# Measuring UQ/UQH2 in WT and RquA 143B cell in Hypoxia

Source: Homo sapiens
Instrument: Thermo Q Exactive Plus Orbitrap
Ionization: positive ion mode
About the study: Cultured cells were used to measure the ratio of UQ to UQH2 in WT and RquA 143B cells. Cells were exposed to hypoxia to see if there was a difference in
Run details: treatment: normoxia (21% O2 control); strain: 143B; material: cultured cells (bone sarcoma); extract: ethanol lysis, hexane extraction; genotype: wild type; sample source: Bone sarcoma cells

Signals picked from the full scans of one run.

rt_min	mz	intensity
7.76	885.792	4.2e4
7.77	626.595	5.7e4
7.77	833.577	4.8e4
7.77	734.802	4.5e4
7.78	892.546	5.5e4
7.78	878.827	1.2e5
7.78	812.618	8.8e4
7.81	618.646	4.4e4
7.82	879.816	4.3e4
7.82	730.530	4.4e4
7.83	813.646	4.2e4
7.84	727.457	4.7e4
7.85	797.599	5.4e4
7.85	762.849	4.2e4
7.86	796.535	1.3e5
7.86	626.590	6.0e4
7.86	617.631	5.0e4
7.86	743.564	4.5e4
7.88	796.536	1.1e5
7.88	732.826	8.4e4
7.88	730.534	6.0e4
7.88	840.515	4.9e4
7.89	822.520	1.1e5
7.89	873.730	7.4e4
7.89	797.532	5.1e4
7.89	718.818	4.4e4
7.89	797.614	4.9e4
7.89	618.647	4.8e4
7.92	874.748	4.2e4
7.92	730.538	4.1e4
7.94	618.651	4.2e4
7.94	796.604	9.9e4
7.94	638.618	4.2e4
7.95	617.632	4.4e4
7.95	874.552	4.4e4
7.95	812.619	7.9e4
7.95	730.527	4.6e4
7.96	822.520	1.1e5
7.96	797.616	4.2e4
7.96	796.536	9.7e4
